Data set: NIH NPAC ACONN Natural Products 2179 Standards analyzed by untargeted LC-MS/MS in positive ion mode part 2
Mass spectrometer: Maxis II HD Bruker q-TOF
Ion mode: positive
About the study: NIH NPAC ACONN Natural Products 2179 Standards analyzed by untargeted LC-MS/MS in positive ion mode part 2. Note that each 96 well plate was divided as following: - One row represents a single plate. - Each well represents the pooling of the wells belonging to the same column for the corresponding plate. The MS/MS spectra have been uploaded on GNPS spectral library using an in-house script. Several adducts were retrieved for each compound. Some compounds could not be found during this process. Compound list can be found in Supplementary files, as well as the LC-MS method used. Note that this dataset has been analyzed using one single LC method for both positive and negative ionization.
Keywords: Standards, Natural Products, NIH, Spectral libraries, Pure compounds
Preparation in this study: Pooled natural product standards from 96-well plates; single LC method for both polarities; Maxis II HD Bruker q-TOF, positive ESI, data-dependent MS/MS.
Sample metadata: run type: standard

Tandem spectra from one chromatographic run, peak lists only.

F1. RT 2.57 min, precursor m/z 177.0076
76.999 <96>
77.987 <74>
86.003 <308>
86.994 <167>
87.999 <50>
91.055 <53>
95.009 <999>
96.006 <417>
97.004 <41>
102.948 <35>
104.014 <493>
105.012 <145>
108.000 <47>
108.994 <130>
116.006 <262>
117.004 <235>
117.999 <83>
125.014 <93>
126.009 <97>
137.002 <46>
146.009 <60>
147.006 <116>

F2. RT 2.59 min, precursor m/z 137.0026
76.999 <130>
77.944 <41>
77.987 <428>
78.997 <66>
86.004 <201>
86.055 <66>
86.098 <33>
86.992 <621>
87.996 <77>
90.000 <37>
91.882 <58>
95.009 <999>
95.968 <33>
95.999 <865>
96.069 <37>
97.004 <108>
102.951 <39>
104.014 <314>
116.005 <153>
119.925 <38>
124.988 <28>
125.010 <38>

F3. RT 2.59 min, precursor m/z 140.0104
78.991 <197>
80.991 <302>
88.992 <125>
89.009 <230>
90.990 <171>
97.006 <998>
97.995 <190>
99.004 <999>
99.053 <146>
106.955 <229>
107.965 <150>
108.967 <208>
108.989 <77>
109.010 <193>
110.011 <280>
118.983 <118>
123.978 <81>
124.964 <333>
125.002 <99>
125.973 <260>

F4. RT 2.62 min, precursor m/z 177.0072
76.998 <68>
77.984 <43>
77.996 <38>
86.002 <273>
86.996 <112>
87.999 <98>
95.009 <999>
96.004 <321>
97.000 <87>
104.014 <414>
105.013 <101>
107.002 <58>
107.998 <43>
108.993 <81>
116.005 <284>
117.002 <95>
118.000 <167>
125.011 <58>
126.009 <82>
127.007 <39>
146.011 <40>
147.005 <162>

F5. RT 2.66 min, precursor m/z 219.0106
72.941 <37>
79.004 <34>
79.055 <54>
93.072 <35>
98.994 <33>
122.986 <83>
125.971 <120>
128.062 <31>
133.982 <30>
140.998 <219>
143.924 <70>
143.984 <386>
144.025 <31>
146.058 <29>
158.955 <29>
159.007 <999>
161.001 <38>
164.090 <28>
182.025 <30>
201.010 <57>
203.998 <40>
219.009 <31>

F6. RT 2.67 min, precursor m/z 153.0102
72.937 <236>
78.996 <999>
79.020 <158>
97.006 <952>
100.006 <185>
101.011 <155>
104.956 <220>
104.996 <478>
105.989 <171>
106.994 <193>
109.008 <314>
117.999 <237>
118.015 <784>
122.972 <344>
123.009 <529>
125.954 <162>
139.001 <248>
140.943 <169>
140.979 <240>
141.016 <740>
141.986 <193>
142.996 <275>

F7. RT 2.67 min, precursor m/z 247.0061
90.905 <183>
99.005 <82>
108.915 <91>
115.054 <71>
125.003 <191>
128.061 <49>
140.997 <226>
143.013 <533>
143.983 <453>
153.894 <275>
153.943 <65>
154.964 <65>
159.006 <999>
161.024 <50>
168.918 <356>
168.992 <366>
171.904 <676>
171.977 <80>
186.928 <794>
187.002 <672>
189.915 <165>
204.937 <99>

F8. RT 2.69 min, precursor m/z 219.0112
91.041 <65>
97.006 <45>
99.003 <118>
105.012 <53>
107.084 <55>
117.059 <45>
118.067 <52>
119.083 <41>
122.989 <129>
123.143 <58>
130.933 <38>
140.992 <214>
141.988 <45>
143.984 <838>
144.097 <41>
145.978 <54>
159.008 <999>
160.997 <42>
161.136 <45>
161.995 <44>
168.943 <86>
201.165 <38>

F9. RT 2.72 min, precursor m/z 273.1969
97.007 <113>
107.005 <122>
123.006 <106>
141.017 <289>
142.016 <81>
157.011 <149>
166.995 <266>
168.958 <98>
172.108 <133>
173.109 <75>
185.004 <141>
194.992 <754>
195.115 <80>
195.942 <68>
213.002 <325>
215.026 <66>
230.141 <68>
231.148 <81>
243.154 <79>
257.168 <123>
258.172 <380>
273.197 <999>

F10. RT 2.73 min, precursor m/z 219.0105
79.022 <84>
80.993 <100>
97.008 <69>
105.070 <80>
110.989 <47>
119.014 <63>
120.980 <95>
122.985 <179>
125.978 <58>
131.030 <67>
134.958 <57>
140.995 <347>
142.977 <56>
143.932 <95>
143.982 <561>
144.974 <56>
145.967 <52>
158.954 <311>
159.008 <999>
160.120 <49>
201.002 <113>
219.014 <177>

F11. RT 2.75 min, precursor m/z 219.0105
78.996 <65>
80.992 <51>
106.046 <43>
109.028 <36>
117.064 <66>
122.987 <43>
128.068 <60>
130.074 <78>
131.086 <63>
134.012 <38>
139.163 <54>
140.996 <166>
143.092 <37>
143.983 <481>
145.078 <67>
145.979 <59>
157.102 <55>
158.922 <45>
158.952 <93>
159.007 <999>
163.986 <52>
201.005 <104>

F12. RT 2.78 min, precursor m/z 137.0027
74.012 <52>
77.988 <298>
78.073 <32>
80.008 <33>
86.004 <400>
86.992 <768>
87.997 <44>
89.999 <27>
90.884 <30>
95.009 <999>
95.051 <49>
95.970 <23>
95.999 <788>
97.002 <141>
98.992 <72>
104.014 <337>
105.005 <63>
108.011 <31>
116.006 <114>
116.121 <23>
120.967 <50>
125.014 <24>

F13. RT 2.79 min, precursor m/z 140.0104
78.996 <281>
80.994 <76>
88.991 <144>
97.007 <999>
97.993 <98>
99.002 <560>
106.957 <46>
108.086 <112>
110.009 <186>
116.007 <139>
118.047 <65>
124.967 <73>
125.955 <77>
125.971 <199>
127.989 <68>

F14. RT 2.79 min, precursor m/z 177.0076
76.999 <62>
78.992 <29>
79.020 <31>
86.004 <280>
86.995 <260>
87.995 <79>
91.055 <54>
95.009 <999>
96.006 <289>
97.004 <134>
97.996 <75>
104.014 <476>
105.012 <93>
107.999 <49>
108.995 <49>
116.006 <310>
117.004 <183>
118.000 <46>
125.010 <266>
126.010 <138>
146.007 <92>
147.006 <187>

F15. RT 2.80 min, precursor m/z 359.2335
120.994 <43>
142.079 <28>
154.997 <26>
172.104 <23>
173.007 <26>
174.135 <26>
175.122 <36>
190.235 <24>
207.105 <28>
214.157 <43>
228.174 <116>
229.177 <60>
242.100 <23>
255.189 <52>
256.187 <24>
283.217 <523>
284.225 <107>
298.192 <23>
301.111 <49>
327.207 <227>
328.214 <94>
359.234 <999>

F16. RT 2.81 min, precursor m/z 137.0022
76.997 <51>
77.987 <330>
79.984 <36>
86.003 <369>
86.991 <583>
87.933 <30>
87.985 <41>
92.987 <25>
95.009 <999>
95.998 <619>
97.007 <90>
99.006 <55>
102.953 <60>
104.015 <519>
105.015 <25>
108.960 <26>
108.997 <33>
109.989 <27>
116.005 <174>
118.950 <36>
125.012 <90>
132.933 <35>

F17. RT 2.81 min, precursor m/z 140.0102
78.999 <88>
79.017 <85>
80.982 <246>
89.982 <94>
90.990 <83>
97.009 <999>
99.003 <796>
100.005 <135>
100.999 <119>
101.995 <210>
106.012 <131>
110.986 <76>
115.015 <86>
115.057 <155>
118.987 <111>
124.963 <236>
125.002 <152>
125.970 <102>
129.966 <90>

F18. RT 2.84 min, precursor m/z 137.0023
72.939 <48>
74.010 <38>
76.997 <45>
77.988 <295>
85.986 <73>
86.003 <403>
86.993 <999>
87.087 <24>
88.031 <35>
95.009 <963>
95.062 <36>
95.998 <839>
97.001 <200>
101.999 <61>
104.015 <474>
116.007 <198>
116.969 <30>
117.980 <25>
118.943 <28>
118.990 <32>
122.073 <24>
125.012 <329>

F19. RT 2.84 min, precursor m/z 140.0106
78.959 <165>
78.990 <342>
80.989 <306>
87.001 <170>
97.006 <529>
99.003 <999>
106.957 <183>
110.007 <358>
115.018 <166>
117.015 <113>
118.996 <152>
124.965 <249>
125.953 <155>
125.973 <110>
134.961 <202>
140.013 <118>

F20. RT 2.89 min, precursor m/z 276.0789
79.021 <167>
95.048 <192>
107.006 <175>
115.052 <152>
116.004 <184>
125.011 <278>
128.066 <151>
134.981 <999>
142.076 <310>
145.102 <175>
152.990 <452>
155.087 <243>
159.083 <160>
159.115 <159>
170.117 <150>
171.002 <249>
181.119 <151>
208.070 <150>
211.115 <143>
212.992 <360>
229.126 <196>
231.034 <180>

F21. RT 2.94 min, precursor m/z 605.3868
95.085 <173>
147.082 <84>
161.096 <42>
216.107 <41>
217.161 <101>
235.170 <103>
245.140 <61>
253.136 <55>
254.144 <424>
263.148 <497>
291.125 <112>
309.138 <283>
362.220 <66>
370.220 <50>
371.224 <999>
371.727 <463>
372.228 <80>
380.231 <191>
380.732 <116>
413.205 <63>
488.309 <238>
488.809 <134>

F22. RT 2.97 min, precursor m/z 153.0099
74.930 <80>
78.998 <300>
79.022 <129>
94.978 <169>
97.007 <999>
104.959 <124>
104.995 <132>
105.044 <172>
107.937 <113>
108.992 <232>
110.020 <254>
119.049 <110>
120.908 <85>
122.970 <94>
123.007 <376>
124.984 <124>
127.003 <84>
132.014 <99>
137.928 <110>
140.989 <243>
141.017 <392>
141.986 <79>

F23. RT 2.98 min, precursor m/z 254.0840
91.054 <241>
95.010 <390>
95.086 <396>
96.013 <179>
117.039 <245>
119.086 <269>
129.039 <184>
134.980 <517>
138.039 <145>
147.083 <218>
149.068 <157>
156.064 <205>
164.082 <146>
170.054 <170>
173.053 <155>
176.068 <340>
179.041 <255>
185.073 <682>
194.083 <999>
197.048 <546>
215.073 <686>
224.081 <249>

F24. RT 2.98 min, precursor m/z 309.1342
74.930 <656>
105.069 <73>
114.049 <69>
119.083 <103>
137.906 <71>
143.086 <80>
152.944 <775>
155.930 <114>
161.063 <83>
161.099 <79>
165.113 <69>
170.954 <729>
172.951 <79>
179.071 <91>
179.142 <84>
188.967 <999>
203.104 <75>
206.981 <79>
212.909 <89>
221.117 <213>
230.956 <84>
248.971 <273>

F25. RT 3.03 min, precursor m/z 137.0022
77.987 <328>
86.003 <222>
86.970 <116>
86.992 <756>
87.996 <115>
88.910 <26>
88.977 <50>
93.030 <56>
93.083 <29>
95.009 <944>
95.999 <999>
97.007 <86>
98.002 <44>
104.014 <398>
105.011 <72>
107.003 <37>
108.055 <27>
116.006 <156>
116.998 <40>
118.945 <30>
120.966 <36>
125.012 <190>

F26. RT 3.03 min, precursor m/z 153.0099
74.926 <59>
78.999 <324>
79.020 <117>
88.980 <61>
90.904 <89>
90.975 <130>
97.007 <999>
100.996 <99>
101.014 <384>
104.973 <91>
106.968 <119>
107.912 <85>
110.018 <154>
116.995 <59>
122.966 <152>
135.954 <73>
140.951 <59>
140.982 <95>
141.017 <139>
141.989 <118>
142.987 <79>

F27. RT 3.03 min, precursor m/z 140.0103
78.994 <131>
80.976 <144>
86.003 <171>
88.992 <276>
92.990 <122>
97.008 <948>
99.003 <999>
113.082 <128>
117.015 <124>
124.967 <312>

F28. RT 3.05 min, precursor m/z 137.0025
72.938 <31>
76.995 <42>
77.987 <285>
86.003 <223>
86.993 <642>
87.019 <30>
87.927 <25>
87.978 <32>
87.995 <62>
91.868 <27>
91.979 <34>
95.010 <999>
95.999 <816>
99.002 <56>
102.953 <37>
104.014 <569>
104.987 <41>
105.005 <40>
108.005 <32>
116.006 <96>
118.955 <33>
124.984 <29>

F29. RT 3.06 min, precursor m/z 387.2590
74.930 <347>
79.019 <305>
109.102 <265>
119.085 <309>
133.101 <271>
135.117 <453>
136.976 <315>
145.101 <362>
149.131 <275>
154.985 <245>
161.137 <220>
170.954 <551>
173.131 <331>
188.969 <871>
191.145 <245>
230.956 <353>
243.211 <950>
248.970 <536>
255.209 <516>
261.223 <256>
273.222 <999>
291.234 <505>

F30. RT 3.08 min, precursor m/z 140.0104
78.993 <470>
80.993 <124>
90.989 <179>
97.007 <679>
99.003 <999>
101.992 <150>
106.012 <278>
110.011 <162>
115.017 <100>
122.969 <155>
124.968 <418>
125.000 <121>
125.952 <126>
126.997 <178>

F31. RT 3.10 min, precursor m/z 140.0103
78.996 <456>
79.021 <125>
80.019 <152>
80.992 <382>
88.993 <122>
90.014 <207>
90.990 <277>
92.989 <159>
97.007 <758>
99.004 <999>
106.999 <94>
108.999 <95>
110.012 <483>
119.992 <85>
123.967 <85>
124.964 <244>
125.976 <214>
127.955 <215>
127.989 <317>
129.936 <124>
134.917 <69>
137.041 <174>

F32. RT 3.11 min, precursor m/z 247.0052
78.995 <64>
90.904 <248>
99.003 <53>
108.912 <91>
109.978 <88>
125.003 <303>
125.973 <51>
126.925 <121>
140.996 <197>
143.013 <652>
143.983 <341>
153.894 <215>
158.977 <67>
159.008 <999>
168.919 <291>
168.991 <536>
171.903 <543>
171.978 <67>
173.902 <44>
186.928 <503>
187.000 <766>
189.914 <106>

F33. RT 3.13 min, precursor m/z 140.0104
78.995 <184>
79.020 <129>
80.992 <147>
88.991 <147>
90.987 <188>
96.970 <123>
97.007 <999>
99.002 <661>
101.009 <150>
104.967 <50>
108.972 <47>
108.997 <60>
110.009 <382>
117.015 <309>
118.992 <90>
120.983 <71>
122.945 <83>
124.945 <132>
124.965 <201>
125.958 <208>
125.976 <131>

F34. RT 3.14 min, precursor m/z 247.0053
80.993 <39>
90.903 <129>
97.009 <82>
108.914 <130>
109.977 <71>
125.002 <260>
125.973 <94>
127.993 <35>
140.997 <141>
143.013 <396>
143.984 <336>
147.077 <40>
153.895 <372>
155.894 <53>
159.007 <999>
168.917 <180>
168.993 <299>
171.905 <308>
173.909 <45>
186.928 <636>
187.003 <786>
189.916 <143>

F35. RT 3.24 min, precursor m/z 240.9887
84.959 <999>
102.968 <104>
130.040 <52>
134.979 <89>
143.074 <55>
145.067 <48>
152.067 <61>
152.989 <47>
159.121 <69>
162.972 <137>
178.192 <64>
180.060 <87>
180.966 <68>
180.985 <181>
183.041 <39>
185.096 <40>
194.108 <47>
195.078 <37>
196.087 <36>
197.066 <161>
198.993 <174>
199.071 <42>

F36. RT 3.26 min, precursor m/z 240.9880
84.958 <999>
91.055 <221>
93.937 <125>
94.066 <90>
102.971 <259>
118.002 <166>
120.982 <115>
123.012 <131>
138.913 <83>
138.993 <213>
150.050 <190>
152.064 <179>
162.975 <379>
165.070 <133>
179.088 <96>
180.987 <527>
181.068 <170>
184.989 <147>
195.081 <138>
197.054 <142>
198.059 <78>
226.060 <105>

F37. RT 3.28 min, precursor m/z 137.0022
76.996 <41>
77.987 <563>
78.993 <64>
82.873 <40>
86.004 <431>
86.993 <999>
87.042 <29>
87.998 <44>
95.008 <961>
96.000 <739>
97.004 <111>
99.004 <39>
99.984 <35>
100.979 <38>
104.014 <614>
105.006 <34>
106.008 <29>
107.983 <38>
116.007 <201>
116.970 <30>
118.949 <43>
125.011 <59>

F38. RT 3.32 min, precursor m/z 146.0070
70.954 <141>
71.005 <91>
72.934 <77>
76.999 <83>
77.987 <358>
85.863 <129>
86.001 <229>
86.991 <726>
89.904 <104>
89.968 <80>
95.008 <807>
95.999 <326>
100.939 <180>
104.014 <999>
108.957 <72>
114.985 <96>
116.992 <106>
120.941 <109>
125.011 <146>
125.955 <74>
134.918 <179>
136.921 <114>

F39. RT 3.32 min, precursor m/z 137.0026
73.938 <39>
74.975 <68>
76.998 <93>
77.984 <146>
79.022 <79>
86.003 <366>
86.875 <37>
86.992 <999>
87.015 <82>
95.009 <900>
95.998 <978>
97.005 <149>
102.950 <58>
103.903 <35>
104.015 <465>
105.004 <41>
106.992 <47>
116.007 <264>
116.046 <43>
116.144 <43>
119.919 <35>
125.012 <124>

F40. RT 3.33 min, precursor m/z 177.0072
76.998 <33>
86.003 <163>
86.115 <20>
87.001 <159>
87.995 <40>
95.009 <999>
96.004 <254>
97.001 <90>
104.015 <322>
105.012 <122>
106.011 <27>
108.994 <47>
110.986 <21>
116.007 <189>
117.003 <152>
118.000 <110>
125.010 <44>
126.009 <70>
146.006 <57>
147.006 <92>

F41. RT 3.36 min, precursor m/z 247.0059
90.903 <174>
108.907 <56>
118.940 <32>
125.003 <126>
128.987 <40>
140.996 <209>
143.010 <442>
143.985 <207>
144.936 <33>
153.893 <382>
159.008 <999>
168.918 <310>
168.991 <269>
171.904 <353>
172.091 <33>
186.928 <503>
187.003 <397>
188.008 <41>
189.916 <44>
190.913 <42>
195.035 <36>
209.139 <51>

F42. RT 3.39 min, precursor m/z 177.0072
76.998 <128>
77.991 <106>
78.985 <22>
86.002 <202>
86.994 <148>
87.997 <70>
95.009 <999>
96.005 <280>
97.005 <139>
104.014 <562>
105.014 <79>
106.999 <21>
108.997 <51>
116.007 <162>
117.003 <132>
118.002 <96>
118.997 <27>
125.014 <94>
126.009 <83>
137.009 <24>
147.005 <52>

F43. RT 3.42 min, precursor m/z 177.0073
76.998 <48>
77.987 <53>
86.003 <296>
86.993 <188>
87.997 <70>
91.054 <34>
94.987 <42>
95.009 <999>
96.007 <312>
97.004 <103>
104.014 <553>
105.012 <139>
107.998 <35>
108.996 <31>
116.005 <285>
117.005 <210>
118.002 <80>
125.011 <56>
126.010 <105>
138.004 <29>
146.009 <71>
147.006 <81>

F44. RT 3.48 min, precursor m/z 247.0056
90.902 <310>
108.914 <160>
109.981 <83>
124.999 <113>
126.053 <79>
126.926 <49>
129.065 <63>
140.994 <209>
143.011 <353>
143.982 <330>
153.894 <390>
156.826 <46>
159.007 <999>
168.918 <397>
168.990 <366>
171.906 <556>
184.009 <56>
186.929 <765>
187.004 <611>
189.917 <161>
191.915 <49>
204.939 <51>

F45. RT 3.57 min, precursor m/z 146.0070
70.960 <128>
74.011 <77>
86.003 <98>
86.953 <57>
86.993 <311>
87.913 <129>
88.917 <68>
88.968 <74>
90.949 <197>
95.009 <999>
95.997 <523>
97.006 <69>
100.942 <57>
102.989 <65>
104.013 <370>
105.919 <66>
116.007 <175>
116.906 <58>
116.974 <91>
124.957 <100>
134.922 <295>
136.921 <92>

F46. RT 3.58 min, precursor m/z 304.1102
79.019 <867>
91.054 <271>
93.068 <200>
101.029 <238>
105.069 <270>
109.105 <203>
118.950 <274>
133.099 <264>
134.978 <673>
135.930 <208>
137.012 <263>
143.080 <210>
152.989 <999>
157.015 <226>
157.085 <218>
183.036 <274>
191.025 <255>
201.050 <226>
204.103 <269>
212.994 <250>
245.079 <270>
269.067 <328>

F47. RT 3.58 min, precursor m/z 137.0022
74.975 <55>
77.988 <196>
78.031 <41>
86.003 <261>
86.993 <746>
87.930 <111>
88.000 <172>
95.010 <999>
95.999 <638>
97.007 <43>
99.065 <92>
102.960 <52>
104.014 <707>
105.004 <36>
107.002 <108>
108.010 <79>
116.010 <57>
116.997 <49>
118.003 <53>
118.027 <43>
118.945 <33>
125.011 <62>

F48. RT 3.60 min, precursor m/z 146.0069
70.957 <282>
77.986 <191>
79.020 <208>
86.005 <999>
86.994 <232>
88.039 <310>
88.916 <248>
95.006 <626>
96.000 <780>
100.939 <178>
107.021 <207>
107.989 <318>
108.957 <281>
116.998 <316>
117.909 <178>
118.971 <304>
124.988 <245>
125.959 <100>
130.072 <189>
133.908 <176>
136.932 <332>
140.948 <278>

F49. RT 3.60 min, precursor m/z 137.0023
76.985 <57>
77.001 <63>
77.988 <218>
78.012 <84>
79.019 <42>
80.012 <88>
80.996 <90>
86.002 <127>
86.992 <865>
87.991 <336>
95.008 <968>
95.999 <999>
97.003 <215>
99.006 <79>
104.015 <635>
109.984 <59>
116.006 <348>
116.910 <34>
117.006 <90>
118.992 <48>
120.962 <50>
125.012 <73>

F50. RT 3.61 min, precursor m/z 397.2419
79.018 <285>
80.024 <213>
93.073 <163>
95.085 <109>
103.051 <119>
109.092 <143>
117.069 <110>
123.110 <112>
133.092 <155>
139.105 <129>
150.952 <149>
163.075 <99>
185.062 <121>
197.013 <119>
199.117 <110>
259.166 <97>
301.215 <166>
316.235 <106>
319.226 <999>
320.226 <119>
357.201 <210>
379.317 <292>

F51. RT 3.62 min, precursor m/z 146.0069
72.939 <60>
86.001 <303>
86.993 <463>
87.926 <95>
88.912 <39>
90.945 <185>
95.010 <999>
98.964 <103>
104.016 <351>
108.007 <98>
108.926 <51>
116.003 <123>
117.908 <139>
118.928 <72>
119.921 <76>
119.939 <72>
120.938 <97>
133.908 <69>
134.919 <245>
135.925 <246>
136.912 <78>
138.915 <49>

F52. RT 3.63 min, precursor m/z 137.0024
71.006 <67>
77.971 <85>
77.987 <298>
78.992 <72>
86.001 <207>
86.992 <999>
87.927 <39>
87.997 <55>
90.000 <55>
94.989 <85>
95.009 <930>
96.000 <493>
96.048 <41>
99.005 <96>
102.952 <232>
104.016 <468>
107.041 <54>
108.012 <68>
116.006 <132>
118.989 <83>
125.013 <91>
134.983 <58>

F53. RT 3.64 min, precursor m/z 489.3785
81.070 <150>
93.070 <156>
95.085 <369>
97.102 <107>
107.086 <222>
109.103 <290>
119.087 <122>
121.101 <222>
123.114 <143>
135.116 <101>
139.116 <101>
147.118 <159>
149.132 <261>
243.212 <184>
261.222 <425>
262.229 <109>
279.235 <999>
297.242 <155>
399.328 <171>
417.339 <253>
435.351 <413>
453.355 <113>

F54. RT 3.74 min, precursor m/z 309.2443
74.929 <999>
81.067 <425>
91.056 <214>
93.070 <212>
95.083 <213>
105.070 <304>
107.084 <288>
135.116 <272>
147.120 <184>
149.132 <368>
152.946 <639>
159.118 <375>
161.133 <291>
170.954 <794>
187.148 <230>
188.967 <947>
199.150 <224>
243.208 <358>
245.225 <347>
248.969 <250>
255.215 <570>
273.220 <682>

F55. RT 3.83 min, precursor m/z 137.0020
71.008 <54>
76.998 <46>
77.987 <283>
86.004 <222>
86.973 <58>
86.994 <359>
87.927 <95>
87.991 <55>
88.994 <62>
90.033 <37>
95.009 <999>
95.998 <811>
96.062 <34>
97.003 <145>
97.998 <57>
100.939 <30>
102.952 <84>
104.013 <277>
105.017 <46>
109.988 <154>
116.007 <78>
119.924 <54>

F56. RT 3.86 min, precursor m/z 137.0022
77.979 <142>
79.980 <109>
83.013 <88>
85.992 <170>
86.993 <968>
87.924 <58>
94.984 <76>
95.009 <750>
95.974 <62>
95.998 <999>
97.002 <67>
99.009 <65>
104.014 <279>
105.018 <57>
108.096 <73>
115.025 <29>
116.004 <144>
125.998 <61>

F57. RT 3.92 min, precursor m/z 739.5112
105.072 <70>
109.098 <76>
119.086 <74>
133.102 <135>
145.098 <64>
147.118 <93>
159.113 <61>
227.178 <64>
255.210 <201>
273.191 <65>
273.220 <98>
283.202 <93>
301.218 <314>
302.222 <109>
317.208 <73>
318.218 <76>
319.225 <999>
320.226 <161>
403.286 <264>
404.289 <59>
443.280 <175>
444.285 <59>

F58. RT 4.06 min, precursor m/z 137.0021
78.015 <122>
85.904 <94>
86.001 <286>
86.992 <999>
88.004 <242>
95.008 <615>
96.000 <264>
97.003 <171>
99.007 <170>
102.955 <165>
103.987 <128>
104.013 <313>
125.010 <114>

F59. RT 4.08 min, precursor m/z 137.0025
77.879 <68>
77.987 <217>
78.070 <128>
78.985 <104>
82.009 <78>
86.003 <376>
86.992 <966>
87.995 <136>
95.008 <999>
95.998 <249>
97.998 <217>
104.017 <129>
109.006 <98>
116.008 <247>
125.013 <158>

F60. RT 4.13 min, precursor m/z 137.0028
77.984 <132>
78.028 <49>
79.021 <62>
86.000 <198>
86.992 <605>
87.927 <46>
92.948 <84>
95.009 <999>
95.999 <447>
97.003 <117>
98.998 <65>
104.015 <321>
105.003 <59>
110.048 <22>
116.005 <223>

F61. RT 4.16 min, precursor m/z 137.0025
77.987 <209>
78.992 <140>
81.005 <104>
86.003 <685>
86.952 <192>
86.971 <191>
86.993 <641>
87.023 <195>
88.000 <170>
95.009 <999>
96.001 <783>
97.004 <337>
99.038 <73>
104.014 <856>
116.007 <326>
116.995 <156>
120.947 <93>

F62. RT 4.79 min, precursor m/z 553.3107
79.019 <47>
91.054 <45>
225.043 <67>
226.037 <25>
251.047 <999>
252.048 <80>
269.061 <25>
285.011 <36>
299.062 <42>
307.109 <514>
308.115 <120>
355.073 <47>
363.173 <841>
364.177 <121>
365.173 <23>
371.106 <24>
419.237 <564>
420.238 <100>
467.258 <20>
475.299 <274>
476.302 <99>

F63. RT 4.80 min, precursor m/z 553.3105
79.017 <31>
147.116 <86>
175.016 <42>
188.929 <25>
223.064 <36>
225.042 <51>
248.186 <28>
251.010 <53>
251.047 <999>
252.051 <112>
283.035 <38>
299.061 <47>
303.009 <25>
307.110 <776>
308.114 <57>
355.069 <74>
363.174 <879>
364.177 <199>
419.235 <545>
420.242 <180>
475.303 <361>
476.303 <111>
